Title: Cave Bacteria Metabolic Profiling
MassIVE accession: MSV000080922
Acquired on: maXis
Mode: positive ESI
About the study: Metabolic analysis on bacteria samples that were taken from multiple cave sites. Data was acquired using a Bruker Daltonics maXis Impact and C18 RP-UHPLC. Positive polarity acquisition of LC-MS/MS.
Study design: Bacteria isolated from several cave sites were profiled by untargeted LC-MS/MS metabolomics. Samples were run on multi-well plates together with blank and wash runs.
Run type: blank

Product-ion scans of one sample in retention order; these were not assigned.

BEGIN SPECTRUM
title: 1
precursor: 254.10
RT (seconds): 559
#peak_mz  height %
104.25  8.53
116.93  9.78
132.96  18.57
133.97  9.53
134.96  100.00
150.95  19.32
152.97  20.20
186.50  8.65
196.95  8.65
235.04  9.03
END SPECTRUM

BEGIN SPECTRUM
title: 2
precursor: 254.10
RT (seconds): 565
#peak_mz  height %
102.93  9.55
132.95  8.69
132.96  11.16
134.96  100.00
150.95  11.48
151.11  7.94
152.97  7.94
172.10  26.29
176.91  11.37
178.95  17.27
END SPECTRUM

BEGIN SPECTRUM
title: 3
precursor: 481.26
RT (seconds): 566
#peak_mz  height %
172.10  13.56
191.39  4.90
201.13  5.11
205.03  5.82
254.10  6.39
279.99  5.04
296.96  4.76
328.98  4.83
339.22  4.83
481.26  100.00
END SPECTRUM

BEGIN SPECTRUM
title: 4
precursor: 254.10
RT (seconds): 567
#peak_mz  height %
132.94  12.73
132.96  23.18
133.27  14.09
133.96  13.33
134.96  100.00
152.97  33.64
163.88  14.84
168.96  12.88
172.10  30.15
176.91  12.88
END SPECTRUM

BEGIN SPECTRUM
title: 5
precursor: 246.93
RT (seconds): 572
#peak_mz  height %
141.00  11.38
141.02  11.08
151.90  12.14
153.89  100.00
155.89  16.99
168.92  43.70
170.92  31.71
171.90  46.14
186.93  31.25
188.93  27.17
END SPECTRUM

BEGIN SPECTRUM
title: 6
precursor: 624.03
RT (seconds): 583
#peak_mz  height %
455.99  5.02
475.99  5.29
477.99  6.04
540.01  17.18
558.02  6.04
622.03  100.00
END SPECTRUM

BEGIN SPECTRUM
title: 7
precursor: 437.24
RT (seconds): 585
#peak_mz  height %
72.96  10.66
152.95  20.03
162.97  9.88
164.92  9.88
168.14  10.02
180.99  14.82
247.47  10.66
259.96  10.93
317.16  13.78
437.24  100.00
END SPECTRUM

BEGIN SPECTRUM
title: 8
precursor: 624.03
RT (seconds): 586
#peak_mz  height %
393.97  4.69
477.99  6.97
540.01  17.69
558.02  4.61
622.03  100.00
END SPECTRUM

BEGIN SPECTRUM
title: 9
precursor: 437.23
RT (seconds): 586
#peak_mz  height %
101.00  12.55
129.11  12.89
158.08  12.89
170.96  17.59
230.51  12.19
280.87  12.37
283.09  14.47
309.03  12.37
333.02  14.81
437.24  100.00
END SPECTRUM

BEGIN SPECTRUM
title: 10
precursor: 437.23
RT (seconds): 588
#peak_mz  height %
152.95  10.24
158.08  10.50
162.98  29.71
170.97  14.34
180.99  14.98
331.25  8.83
339.51  8.71
355.96  8.71
385.07  9.22
437.23  100.00
END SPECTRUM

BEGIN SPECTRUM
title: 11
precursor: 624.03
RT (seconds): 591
#peak_mz  height %
393.97  5.25
477.99  5.32
540.00  13.46
558.02  4.73
622.03  100.00
END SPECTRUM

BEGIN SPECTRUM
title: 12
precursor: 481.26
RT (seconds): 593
#peak_mz  height %
120.99  9.07
148.12  9.59
172.09  14.45
190.94  9.33
196.98  10.77
254.10  13.54
299.04  10.51
341.24  16.69
429.82  9.20
481.26  100.00
END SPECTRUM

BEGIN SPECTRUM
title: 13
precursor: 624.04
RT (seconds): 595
#peak_mz  height %
393.97  4.17
475.99  4.37
477.99  6.46
540.01  14.65
558.02  5.54
622.03  100.00
END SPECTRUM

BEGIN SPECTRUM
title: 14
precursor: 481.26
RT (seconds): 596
#peak_mz  height %
172.10  7.73
236.97  8.06
247.05  7.73
251.92  8.83
254.10  9.82
265.62  7.40
280.90  11.04
339.68  7.51
363.10  7.62
481.26  100.00
END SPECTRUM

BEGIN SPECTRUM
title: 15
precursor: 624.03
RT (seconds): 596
#peak_mz  height %
475.99  4.27
477.99  5.74
540.01  12.03
558.02  6.13
622.03  100.00
END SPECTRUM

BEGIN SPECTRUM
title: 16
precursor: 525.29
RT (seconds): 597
#peak_mz  height %
172.10  15.27
221.12  8.91
309.17  7.42
313.21  8.48
328.95  7.10
383.83  7.85
413.09  7.10
458.24  7.21
478.96  8.80
525.29  100.00
END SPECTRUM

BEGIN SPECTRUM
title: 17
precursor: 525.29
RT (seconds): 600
#peak_mz  height %
88.07  8.62
250.97  9.71
255.86  9.30
278.98  9.58
309.96  9.03
327.01  8.48
378.68  9.58
397.14  8.48
525.29  100.00
525.38  10.26
END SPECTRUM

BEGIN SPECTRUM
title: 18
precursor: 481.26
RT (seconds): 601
#peak_mz  height %
210.99  11.55
214.16  13.16
217.07  9.65
233.04  11.25
240.92  10.24
254.13  10.09
255.92  9.80
288.04  10.82
405.54  10.38
481.26  100.00
END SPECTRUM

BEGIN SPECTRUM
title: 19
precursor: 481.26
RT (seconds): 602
#peak_mz  height %
134.98  8.42
162.98  9.90
165.07  8.54
172.10  15.97
216.06  8.42
226.94  8.42
277.11  8.79
278.92  8.91
331.30  9.28
481.26  100.00
END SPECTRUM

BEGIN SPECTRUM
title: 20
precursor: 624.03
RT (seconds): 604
#peak_mz  height %
477.99  6.09
540.00  12.87
622.03  100.00
END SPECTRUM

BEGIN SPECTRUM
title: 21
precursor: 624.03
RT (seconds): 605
#peak_mz  height %
455.99  4.67
475.99  4.16
477.99  8.64
540.01  14.29
558.02  5.27
622.03  100.00
END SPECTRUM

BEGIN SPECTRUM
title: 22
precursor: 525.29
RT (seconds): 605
#peak_mz  height %
47.26  10.36
194.85  10.06
200.99  9.61
230.96  15.53
278.56  14.50
307.99  9.61
331.08  10.95
356.88  10.21
396.92  10.06
525.29  100.00
END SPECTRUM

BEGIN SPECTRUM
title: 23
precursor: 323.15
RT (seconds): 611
#peak_mz  height %
98.55  11.15
150.05  12.74
151.00  11.15
168.92  28.15
172.10  13.45
184.98  12.39
190.43  24.78
211.09  12.56
236.03  13.98
323.15  100.00
END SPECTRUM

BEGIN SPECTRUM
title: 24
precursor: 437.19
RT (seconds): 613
#peak_mz  height %
121.04  9.01
152.95  12.21
192.00  9.30
212.36  9.99
253.39  9.30
256.93  9.01
303.12  9.84
385.50  16.09
437.19  98.05
437.23  100.00
END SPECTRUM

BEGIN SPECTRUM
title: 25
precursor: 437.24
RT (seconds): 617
#peak_mz  height %
106.07  10.06
150.95  10.24
157.98  9.56
247.14  11.41
280.09  9.90
330.89  11.74
349.14  10.40
373.89  9.56
411.26  10.57
437.23  100.00
END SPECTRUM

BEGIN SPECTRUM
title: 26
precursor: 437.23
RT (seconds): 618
#peak_mz  height %
173.00  10.98
178.05  12.48
191.12  12.65
212.09  12.48
225.90  11.98
320.21  10.98
350.63  10.65
404.85  10.48
437.18  16.47
437.24  100.00
END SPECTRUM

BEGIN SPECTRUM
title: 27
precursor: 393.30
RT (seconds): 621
#peak_mz  height %
93.07  11.97
107.09  14.44
132.08  12.67
161.13  12.32
228.52  11.44
234.01  11.27
249.07  11.97
319.13  11.97
393.21  100.00
393.30  22.89
END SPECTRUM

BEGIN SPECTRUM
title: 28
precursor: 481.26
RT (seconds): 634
#peak_mz  height %
81.19  7.59
149.14  7.48
172.09  7.69
230.89  7.07
242.86  7.28
321.21  8.00
326.22  7.17
334.00  7.38
468.09  7.28
481.26  100.00
END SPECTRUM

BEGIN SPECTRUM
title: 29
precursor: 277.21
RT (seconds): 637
#peak_mz  height %
121.03  10.95
149.02  100.00
150.03  11.35
END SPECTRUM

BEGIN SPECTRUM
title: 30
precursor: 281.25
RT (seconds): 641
#peak_mz  height %
95.10  9.52
107.09  8.90
121.03  15.21
134.10  11.37
135.12  13.10
149.02  100.00
150.03  31.52
190.88  8.40
196.12  9.15
248.83  8.78
END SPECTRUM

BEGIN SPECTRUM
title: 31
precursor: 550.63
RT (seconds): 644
#peak_mz  height %
168.92  6.59
172.10  9.99
184.89  10.52
195.05  7.65
229.20  6.59
254.09  6.59
299.35  9.35
430.32  7.23
451.94  6.59
550.63  100.00
END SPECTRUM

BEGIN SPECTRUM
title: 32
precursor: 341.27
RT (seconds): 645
#peak_mz  height %
68.46  11.36
106.22  11.36
130.09  12.88
135.08  13.05
165.13  11.36
221.21  10.68
341.20  11.02
341.27  100.00
341.31  16.94
341.36  19.15
END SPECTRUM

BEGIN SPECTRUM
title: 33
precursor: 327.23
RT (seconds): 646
#peak_mz  height %
93.07  10.58
123.12  11.92
169.13  10.73
186.23  15.34
197.13  10.13
224.11  11.92
233.90  14.76
285.03  11.47
327.17  12.07
327.23  100.00
END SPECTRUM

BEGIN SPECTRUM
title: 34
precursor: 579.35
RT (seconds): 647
#peak_mz  height %
141.10  12.40
147.13  13.87
225.19  13.02
261.11  15.76
282.90  13.23
443.05  13.02
460.35  14.07
517.38  12.61
576.41  16.17
579.35  100.00
END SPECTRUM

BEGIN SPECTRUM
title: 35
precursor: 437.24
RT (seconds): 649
#peak_mz  height %
101.52  6.80
208.44  9.95
237.08  6.70
306.96  7.01
391.03  6.50
394.31  6.70
396.41  6.50
435.28  13.20
437.19  6.80
437.24  100.00
END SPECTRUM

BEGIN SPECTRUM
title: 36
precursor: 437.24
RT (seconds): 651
#peak_mz  height %
95.90  6.80
144.74  7.13
158.06  6.80
252.07  6.47
364.60  7.02
379.20  9.87
388.34  7.35
403.32  8.00
434.34  6.58
437.23  100.00
END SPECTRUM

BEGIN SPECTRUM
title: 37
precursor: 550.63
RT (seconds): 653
#peak_mz  height %
121.10  5.84
172.10  13.90
175.15  7.04
263.13  6.52
298.35  7.73
309.21  6.01
323.16  7.38
327.26  6.95
547.44  8.33
550.63  100.00
END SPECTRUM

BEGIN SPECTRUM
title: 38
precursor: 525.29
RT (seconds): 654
#peak_mz  height %
110.23  5.97
133.98  5.66
136.62  5.58
168.62  5.28
169.11  5.51
172.10  8.61
177.11  5.58
184.89  6.52
522.59  19.47
525.29  100.00
END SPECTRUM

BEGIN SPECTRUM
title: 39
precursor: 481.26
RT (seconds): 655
#peak_mz  height %
150.14  6.77
160.11  7.07
218.98  7.28
220.66  7.39
254.10  9.03
303.14  6.98
346.18  6.56
461.42  7.90
481.26  100.00
481.36  11.08
END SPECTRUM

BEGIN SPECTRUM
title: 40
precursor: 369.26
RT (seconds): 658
#peak_mz  height %
87.12  10.16
129.05  14.12
135.12  10.31
142.16  10.16
184.89  21.90
198.70  10.63
301.26  10.31
324.33  11.58
367.25  11.11
369.26  100.00
END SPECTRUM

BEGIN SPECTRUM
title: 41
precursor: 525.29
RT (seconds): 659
#peak_mz  height %
184.89  14.54
252.88  13.84
284.81  7.32
333.46  7.22
487.40  10.39
522.49  9.30
523.27  11.47
523.60  10.88
525.08  9.10
525.29  100.00
END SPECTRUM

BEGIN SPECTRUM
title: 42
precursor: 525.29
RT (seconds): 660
#peak_mz  height %
107.09  5.68
173.99  6.44
184.89  8.05
216.92  5.85
240.09  6.35
522.59  12.20
523.27  7.97
523.46  5.76
523.60  9.92
525.29  100.00
END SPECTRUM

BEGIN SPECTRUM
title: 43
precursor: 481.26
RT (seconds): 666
#peak_mz  height %
98.07  5.73
109.10  5.73
172.09  6.54
184.89  8.25
223.12  6.27
284.82  5.73
324.28  6.00
448.24  6.00
481.26  100.00
481.34  9.59
END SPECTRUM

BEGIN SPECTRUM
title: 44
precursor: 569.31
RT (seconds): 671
#peak_mz  height %
158.08  8.79
158.98  11.38
179.10  12.39
184.89  27.22
284.81  9.51
300.26  10.23
494.48  10.66
567.30  8.79
569.31  100.00
569.45  8.64
END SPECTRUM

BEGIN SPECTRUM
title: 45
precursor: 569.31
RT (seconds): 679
#peak_mz  height %
198.96  10.96
226.95  15.32
255.22  13.51
261.15  10.96
312.32  10.66
315.17  9.61
342.78  10.06
385.61  10.36
447.72  10.06
569.31  100.00
END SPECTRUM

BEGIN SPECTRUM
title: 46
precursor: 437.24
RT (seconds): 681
#peak_mz  height %
140.00  12.43
149.13  12.43
152.95  18.82
157.98  11.19
164.57  13.15
184.89  32.50
215.08  12.08
435.22  14.56
437.19  16.70
437.23  100.00
END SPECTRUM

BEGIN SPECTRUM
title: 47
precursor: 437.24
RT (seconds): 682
#peak_mz  height %
183.03  7.73
184.89  12.23
208.46  8.76
233.90  8.65
244.89  7.96
282.82  7.38
315.15  8.07
382.21  8.19
435.22  13.15
437.24  100.00
END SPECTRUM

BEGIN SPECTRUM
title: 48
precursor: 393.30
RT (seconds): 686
#peak_mz  height %
65.67  10.96
101.07  10.96
137.09  11.48
159.00  10.96
173.02  13.22
174.99  10.96
177.89  10.78
212.86  11.13
391.20  13.39
393.21  100.00
END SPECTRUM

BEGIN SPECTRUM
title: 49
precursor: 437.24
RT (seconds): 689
#peak_mz  height %
156.98  9.19
157.10  8.92
169.18  10.92
181.12  15.71
184.89  13.05
185.89  10.39
207.11  9.06
238.88  11.58
385.91  9.45
437.23  100.00
END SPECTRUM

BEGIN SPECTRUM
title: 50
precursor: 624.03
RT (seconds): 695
#peak_mz  height %
477.99  6.65
540.01  12.99
622.03  100.00
END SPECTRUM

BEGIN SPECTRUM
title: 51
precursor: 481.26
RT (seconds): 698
#peak_mz  height %
163.00  9.43
172.11  9.72
219.10  8.72
254.10  8.57
268.11  8.57
339.14  9.43
395.29  12.14
396.72  8.72
398.96  11.29
481.26  100.00
END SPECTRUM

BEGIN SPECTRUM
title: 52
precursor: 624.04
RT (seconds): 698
#peak_mz  height %
477.99  7.35
540.01  14.07
558.01  4.43
622.03  100.00
END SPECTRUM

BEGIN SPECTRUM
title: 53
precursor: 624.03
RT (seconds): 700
#peak_mz  height %
393.97  4.42
476.00  5.02
477.99  8.28
540.01  13.39
558.02  5.40
622.03  100.00
END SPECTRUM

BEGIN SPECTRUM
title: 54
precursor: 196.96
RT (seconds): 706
#peak_mz  height %
92.98  11.02
102.93  32.03
105.92  12.71
118.94  11.36
134.69  14.58
134.96  100.00
148.09  11.52
153.95  23.73
169.01  11.19
179.00  13.05
END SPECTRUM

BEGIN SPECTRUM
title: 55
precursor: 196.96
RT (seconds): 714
#peak_mz  height %
101.92  8.69
102.93  15.88
109.96  11.20
119.93  7.66
120.94  9.60
134.96  100.00
135.96  9.94
153.95  10.86
154.98  9.60
161.06  10.17
END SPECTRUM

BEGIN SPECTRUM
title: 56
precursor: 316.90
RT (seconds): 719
#peak_mz  height %
134.96  18.98
162.98  100.00
172.10  14.05
174.90  13.16
180.98  43.04
196.89  14.50
198.99  11.81
212.91  16.59
240.99  14.36
258.89  13.90
END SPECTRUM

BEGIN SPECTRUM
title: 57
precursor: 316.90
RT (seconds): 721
#peak_mz  height %
100.93  15.04
134.96  12.52
162.97  100.00
180.98  64.26
194.89  18.79
196.92  19.47
199.00  18.79
214.90  12.19
230.91  13.44
240.99  13.44
END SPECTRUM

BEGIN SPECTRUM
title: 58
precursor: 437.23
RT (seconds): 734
#peak_mz  height %
152.95  41.09
170.96  37.06
178.95  20.18
185.57  15.23
216.91  17.80
250.94  15.60
308.87  14.12
335.48  13.94
412.30  15.05
437.23  100.00
END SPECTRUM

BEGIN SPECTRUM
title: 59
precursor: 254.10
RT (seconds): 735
#peak_mz  height %
132.94  12.36
134.96  100.00
144.95  13.73
152.97  36.40
161.89  18.82
163.89  17.86
176.91  21.97
178.95  21.02
194.92  18.68
196.96  14.98
END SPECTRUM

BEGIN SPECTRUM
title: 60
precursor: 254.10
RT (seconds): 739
#peak_mz  height %
132.95  10.80
132.96  9.86
133.96  10.11
134.96  100.00
150.95  9.77
156.99  9.08
161.89  19.02
172.89  7.11
176.91  13.37
178.94  10.80
END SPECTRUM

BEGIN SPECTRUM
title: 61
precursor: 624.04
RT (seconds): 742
#peak_mz  height %
475.99  4.13
477.99  7.66
540.01  14.47
558.02  4.73
622.03  100.00
END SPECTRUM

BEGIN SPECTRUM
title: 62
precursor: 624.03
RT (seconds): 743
#peak_mz  height %
393.97  5.32
475.99  5.58
540.01  14.22
558.01  7.88
622.03  100.00
624.04  4.00
END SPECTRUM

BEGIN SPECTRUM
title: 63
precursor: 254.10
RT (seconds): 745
#peak_mz  height %
132.96  22.66
133.96  34.74
134.96  100.00
136.53  17.04
150.95  29.47
152.97  29.13
161.89  21.29
170.91  14.65
176.91  32.89
178.94  19.76
END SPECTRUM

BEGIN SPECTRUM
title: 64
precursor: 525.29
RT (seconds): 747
#peak_mz  height %
106.90  14.67
113.19  14.67
170.92  22.57
266.93  16.33
317.18  13.57
331.21  25.51
357.39  14.67
359.35  14.12
441.94  17.25
525.29  100.00
END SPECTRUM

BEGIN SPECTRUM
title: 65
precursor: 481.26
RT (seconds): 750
#peak_mz  height %
151.12  12.01
158.93  15.75
162.98  11.20
176.95  12.34
262.94  11.36
280.65  11.20
335.85  12.01
335.99  11.36
423.23  11.20
481.26  100.00
END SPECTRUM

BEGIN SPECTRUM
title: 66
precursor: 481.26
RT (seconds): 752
#peak_mz  height %
168.92  19.86
253.89  15.70
254.12  13.90
279.86  13.54
313.07  12.82
328.89  13.35
341.24  15.16
353.90  13.00
359.25  15.88
481.26  100.00
END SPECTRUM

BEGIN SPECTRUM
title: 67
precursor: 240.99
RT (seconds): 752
#peak_mz  height %
59.60  11.97
95.44  11.97
97.97  13.73
100.65  11.97
134.98  32.40
146.49  12.32
162.97  98.93
164.97  14.09
180.98  100.00
198.99  12.15
END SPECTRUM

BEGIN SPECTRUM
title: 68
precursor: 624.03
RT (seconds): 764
#peak_mz  height %
477.99  5.79
540.01  13.87
558.02  5.06
622.03  100.00
END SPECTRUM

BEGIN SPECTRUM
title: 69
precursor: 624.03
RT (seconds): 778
#peak_mz  height %
393.97  4.66
475.99  5.29
477.99  5.12
540.01  16.21
558.02  4.78
622.03  100.00
END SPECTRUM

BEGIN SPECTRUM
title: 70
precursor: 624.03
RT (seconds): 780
#peak_mz  height %
455.99  4.70
477.99  4.71
540.01  14.07
558.02  5.66
622.03  100.00
END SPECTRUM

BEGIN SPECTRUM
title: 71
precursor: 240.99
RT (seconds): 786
#peak_mz  height %
110.06  11.27
116.52  14.39
134.98  15.81
151.44  11.27
151.95  11.58
162.97  100.00
163.98  13.61
180.98  83.54
196.96  11.27
198.99  14.55
END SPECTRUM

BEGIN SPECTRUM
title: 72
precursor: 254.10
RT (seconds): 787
#peak_mz  height %
132.94  8.14
132.96  8.64
134.96  100.00
150.95  13.21
152.97  21.09
163.88  7.14
168.96  10.05
178.94  16.44
196.95  11.46
242.85  6.31
END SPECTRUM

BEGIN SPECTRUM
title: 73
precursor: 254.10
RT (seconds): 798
#peak_mz  height %
102.94  16.03
120.94  12.88
132.96  20.96
133.96  10.00
134.96  100.00
150.95  31.37
176.91  11.10
178.91  16.03
178.95  27.95
196.95  13.70
END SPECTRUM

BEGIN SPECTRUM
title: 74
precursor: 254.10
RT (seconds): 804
#peak_mz  height %
45.16  11.43
132.96  10.77
134.96  100.00
150.95  12.09
152.97  31.40
172.10  11.69
172.99  10.77
176.91  18.01
178.91  10.12
178.95  11.17
END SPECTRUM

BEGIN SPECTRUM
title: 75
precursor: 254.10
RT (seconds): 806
#peak_mz  height %
47.82  8.77
100.94  8.34
132.96  10.59
134.96  100.00
152.97  10.48
160.88  9.84
163.89  12.19
172.10  8.87
176.91  10.91
178.94  14.12
END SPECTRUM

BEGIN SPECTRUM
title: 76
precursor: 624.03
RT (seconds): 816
#peak_mz  height %
393.97  5.23
475.99  4.36
477.99  5.23
540.01  14.26
558.01  5.26
622.03  100.00
END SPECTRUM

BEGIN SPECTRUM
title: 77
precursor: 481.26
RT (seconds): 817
#peak_mz  height %
122.34  11.85
179.96  12.63
180.98  13.27
229.08  12.16
304.64  11.85
308.00  12.01
346.96  12.01
352.87  12.79
359.25  13.75
481.26  100.00
END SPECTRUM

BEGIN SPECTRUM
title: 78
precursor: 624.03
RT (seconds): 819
#peak_mz  height %
393.97  4.56
477.99  6.15
540.01  11.42
558.02  4.17
622.03  100.00
END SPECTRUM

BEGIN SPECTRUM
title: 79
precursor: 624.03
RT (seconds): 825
#peak_mz  height %
477.99  8.03
540.01  14.60
622.03  100.00
624.03  4.09
END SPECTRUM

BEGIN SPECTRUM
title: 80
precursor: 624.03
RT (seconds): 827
#peak_mz  height %
393.97  4.24
455.99  4.87
477.99  6.03
540.00  15.62
558.02  4.00
622.03  100.00
624.03  5.16
END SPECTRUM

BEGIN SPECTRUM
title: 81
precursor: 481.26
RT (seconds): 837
#peak_mz  height %
171.82  8.33
172.92  9.51
214.04  8.59
215.00  8.45
260.44  8.72
283.89  9.38
353.15  8.98
371.81  9.91
374.21  9.25
481.26  100.00
END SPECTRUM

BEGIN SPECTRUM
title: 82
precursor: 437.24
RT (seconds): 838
#peak_mz  height %
121.00  17.70
152.95  21.39
157.02  12.89
170.95  10.77
263.05  11.76
348.51  10.20
356.48  10.77
437.19  11.19
437.23  100.00
437.30  13.04
END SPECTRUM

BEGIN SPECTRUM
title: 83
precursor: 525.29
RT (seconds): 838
#peak_mz  height %
54.09  8.27
81.67  9.85
162.98  11.19
180.98  13.13
205.44  10.34
254.09  10.34
282.99  8.15
297.26  11.19
409.16  8.27
525.29  100.00
END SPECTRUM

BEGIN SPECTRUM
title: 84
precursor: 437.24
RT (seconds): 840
#peak_mz  height %
149.02  8.80
150.95  13.13
152.95  12.22
166.13  9.07
190.13  9.59
246.95  8.80
301.13  8.15
307.49  8.80
310.91  8.28
437.24  100.00
END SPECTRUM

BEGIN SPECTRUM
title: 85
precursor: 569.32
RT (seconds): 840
#peak_mz  height %
175.11  14.14
176.57  15.78
274.04  12.50
337.11  12.71
359.13  12.50
391.45  13.32
411.03  12.92
429.90  13.32
533.16  12.92
569.31  100.00
END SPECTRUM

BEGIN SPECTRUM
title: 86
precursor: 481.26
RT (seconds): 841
#peak_mz  height %
72.21  8.59
136.97  8.72
158.07  7.84
172.10  11.71
196.97  7.72
254.03  7.97
343.01  8.59
467.15  7.60
479.18  8.97
481.26  100.00
END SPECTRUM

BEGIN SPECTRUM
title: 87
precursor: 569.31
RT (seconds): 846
#peak_mz  height %
172.10  14.70
231.06  9.42
302.84  9.27
310.98  10.99
330.13  9.13
346.24  9.27
370.70  8.42
404.84  8.84
424.97  8.56
569.31  100.00
END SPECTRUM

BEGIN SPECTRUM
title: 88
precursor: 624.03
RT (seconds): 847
#peak_mz  height %
475.99  4.08
477.99  7.52
540.00  15.20
558.01  6.22
622.03  100.00
END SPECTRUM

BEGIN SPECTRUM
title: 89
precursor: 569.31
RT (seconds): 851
#peak_mz  height %
149.14  7.97
154.98  7.84
164.93  10.46
214.93  9.28
255.06  7.84
328.06  9.67
342.96  8.37
354.00  7.71
425.93  8.11
569.31  100.00
END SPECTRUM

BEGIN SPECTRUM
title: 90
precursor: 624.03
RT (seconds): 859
#peak_mz  height %
393.97  4.96
475.99  4.05
477.99  5.67
540.00  15.28
622.03  100.00
END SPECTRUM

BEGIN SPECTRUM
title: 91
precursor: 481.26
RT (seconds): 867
#peak_mz  height %
151.15  10.22
169.16  8.20
172.10  15.32
198.99  8.60
272.15  9.14
406.83  8.73
426.32  8.33
481.21  14.25
481.26  100.00
481.54  8.47
END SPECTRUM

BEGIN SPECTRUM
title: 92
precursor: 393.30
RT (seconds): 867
#peak_mz  height %
67.50  11.40
91.05  9.48
131.09  8.65
154.97  8.51
184.89  8.79
236.05  8.79
325.73  8.79
391.20  12.23
393.21  100.00
393.30  23.22
END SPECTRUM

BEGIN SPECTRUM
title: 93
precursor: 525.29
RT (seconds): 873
#peak_mz  height %
109.10  6.67
158.09  6.87
204.06  7.06
249.12  7.53
301.14  6.87
319.07  7.62
396.15  6.96
523.27  10.68
523.36  6.67
525.29  100.00
END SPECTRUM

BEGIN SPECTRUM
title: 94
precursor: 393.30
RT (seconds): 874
#peak_mz  height %
125.10  11.77
159.60  11.42
172.10  12.46
188.12  10.72
191.00  11.07
243.05  11.24
280.96  12.46
391.29  12.81
393.21  100.00
393.30  16.96
END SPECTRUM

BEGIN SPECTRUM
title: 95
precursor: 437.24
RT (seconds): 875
#peak_mz  height %
135.14  6.35
183.81  6.65
184.89  12.71
203.03  7.05
261.03  6.65
269.13  6.46
303.21  9.44
357.15  6.95
435.22  13.40
437.24  100.00
END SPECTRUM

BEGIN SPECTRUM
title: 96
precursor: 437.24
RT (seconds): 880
#peak_mz  height %
109.10  15.77
158.95  12.72
172.14  8.99
191.29  10.10
219.09  9.27
225.06  8.85
227.42  11.34
285.89  9.41
336.49  9.41
437.24  100.00
END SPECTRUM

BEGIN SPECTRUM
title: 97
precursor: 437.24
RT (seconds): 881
#peak_mz  height %
107.09  7.90
157.08  8.14
214.12  8.26
243.10  9.11
265.11  8.75
322.25  8.26
434.28  8.26
435.33  9.72
437.24  100.00
437.32  8.14
END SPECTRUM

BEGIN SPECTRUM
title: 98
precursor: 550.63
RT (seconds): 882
#peak_mz  height %
127.04  9.37
167.01  9.00
184.89  10.83
185.89  9.25
186.12  9.25
298.34  10.34
329.24  9.25
343.22  11.56
447.00  9.74
550.63  100.00
END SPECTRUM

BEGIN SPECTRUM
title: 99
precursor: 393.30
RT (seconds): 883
#peak_mz  height %
158.09  11.71
169.00  11.88
172.10  11.71
254.10  12.90
321.19  12.73
391.19  15.15
391.28  19.62
391.31  14.28
393.21  100.00
393.25  21.00
END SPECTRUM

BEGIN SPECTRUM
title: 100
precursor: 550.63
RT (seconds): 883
#peak_mz  height %
172.10  6.99
184.89  11.44
280.88  7.09
298.35  7.28
299.35  7.84
327.22  7.75
333.00  6.43
344.24  7.09
547.37  7.46
550.63  100.00
END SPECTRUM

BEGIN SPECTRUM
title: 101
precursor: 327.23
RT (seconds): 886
#peak_mz  height %
132.08  12.01
153.07  11.20
153.13  10.39
165.16  10.55
170.95  11.20
197.13  12.99
310.32  12.50
315.61  10.23
327.23  100.00
327.29  18.02
END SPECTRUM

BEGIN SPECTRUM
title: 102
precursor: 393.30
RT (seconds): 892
#peak_mz  height %
134.10  47.97
149.03  14.86
158.08  24.84
301.51  14.86
345.14  15.71
366.58  15.92
393.21  100.00
393.26  18.69
393.30  25.68
393.55  14.86
END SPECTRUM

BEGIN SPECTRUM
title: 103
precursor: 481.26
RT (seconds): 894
#peak_mz  height %
64.78  6.37
133.11  6.18
140.04  6.27
173.14  6.18
184.89  9.56
291.98  6.27
479.25  6.95
481.26  100.00
481.37  8.59
481.63  6.18
END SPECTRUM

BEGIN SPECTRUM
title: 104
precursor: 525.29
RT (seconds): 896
#peak_mz  height %
158.08  8.74
184.89  8.60
270.32  10.68
284.82  9.99
327.15  9.57
521.24  8.87
522.50  14.28
522.60  17.61
523.60  13.17
525.29  100.00
END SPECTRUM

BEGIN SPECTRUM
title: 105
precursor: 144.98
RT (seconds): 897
#peak_mz  height %
103.96  67.77
105.95  29.93
121.97  100.00
123.97  47.00
131.96  55.81
133.96  24.10
END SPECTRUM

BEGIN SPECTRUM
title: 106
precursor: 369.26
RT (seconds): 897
#peak_mz  height %
70.92  12.04
91.07  12.60
121.11  13.51
163.15  14.26
184.89  12.60
268.26  14.82
279.27  12.78
325.34  12.22
346.07  12.41
369.26  100.00
END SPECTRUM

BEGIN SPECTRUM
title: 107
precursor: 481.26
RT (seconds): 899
#peak_mz  height %
113.98  7.41
184.89  9.14
184.98  9.26
213.01  7.18
272.17  8.56
296.10  7.53
343.22  7.06
345.23  7.76
479.24  8.22
481.26  100.00
END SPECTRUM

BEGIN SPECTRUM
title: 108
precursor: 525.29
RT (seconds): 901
#peak_mz  height %
158.08  5.41
184.89  9.28
252.87  8.66
269.27  5.03
271.92  5.65
522.60  19.87
523.44  5.41
523.61  5.88
525.29  100.00
525.39  7.27
END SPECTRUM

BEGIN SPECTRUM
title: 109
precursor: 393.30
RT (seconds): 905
#peak_mz  height %
105.07  12.26
149.02  20.42
172.10  10.74
184.06  10.14
184.89  11.80
208.20  9.99
252.14  10.59
391.20  10.89
393.21  100.00
393.28  12.41
END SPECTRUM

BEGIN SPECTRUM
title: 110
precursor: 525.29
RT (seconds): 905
#peak_mz  height %
82.74  9.50
117.07  9.35
124.12  9.21
184.89  13.23
252.88  19.57
523.27  19.14
523.52  11.51
523.60  11.94
525.29  100.00
525.44  16.11
END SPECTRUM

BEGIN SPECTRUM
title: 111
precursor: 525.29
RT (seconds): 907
#peak_mz  height %
172.10  10.29
182.90  8.15
184.89  10.29
184.98  9.11
252.88  12.01
522.52  8.36
522.60  16.30
523.35  10.29
525.29  100.00
525.44  8.58
END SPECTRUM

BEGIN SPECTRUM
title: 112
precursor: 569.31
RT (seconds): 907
#peak_mz  height %
158.96  11.87
159.98  9.78
169.33  9.39
184.89  9.78
226.96  10.43
293.59  9.26
431.35  8.47
457.82  8.34
534.33  8.47
569.32  100.00
END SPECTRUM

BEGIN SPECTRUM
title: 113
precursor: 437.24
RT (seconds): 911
#peak_mz  height %
158.96  9.05
168.95  16.09
180.07  9.27
184.89  23.46
200.72  9.83
205.16  7.37
233.06  7.49
314.20  7.71
437.23  100.00
437.38  14.86
END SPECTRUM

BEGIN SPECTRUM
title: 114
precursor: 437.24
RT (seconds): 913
#peak_mz  height %
143.37  6.51
158.96  7.93
184.89  6.06
185.89  13.10
193.01  6.06
219.60  5.88
225.33  6.68
331.18  8.20
362.63  5.88
437.24  100.00
END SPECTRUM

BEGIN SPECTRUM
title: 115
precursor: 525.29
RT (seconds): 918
#peak_mz  height %
145.02  6.02
184.89  8.12
199.03  5.67
233.08  6.98
242.85  5.67
378.95  5.76
391.10  5.58
522.59  13.35
523.27  6.11
525.29  100.00
END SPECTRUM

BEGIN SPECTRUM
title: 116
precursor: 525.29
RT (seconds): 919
#peak_mz  height %
168.86  7.00
169.06  7.91
184.89  11.66
365.05  7.00
445.35  6.90
469.38  6.90
487.79  6.90
523.62  10.04
525.29  100.00
525.38  8.32
END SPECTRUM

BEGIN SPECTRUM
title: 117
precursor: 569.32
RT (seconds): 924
#peak_mz  height %
101.06  9.81
140.08  9.52
186.12  8.66
230.90  9.52
304.93  9.52
353.09  8.95
427.32  8.80
465.37  9.09
534.18  9.23
569.32  100.00
END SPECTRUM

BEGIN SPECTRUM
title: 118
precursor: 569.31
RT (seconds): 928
#peak_mz  height %
146.92  12.96
212.09  10.48
234.91  10.48
271.04  10.66
312.30  10.30
356.76  11.36
361.08  10.48
370.85  12.26
446.71  10.83
569.31  100.00
END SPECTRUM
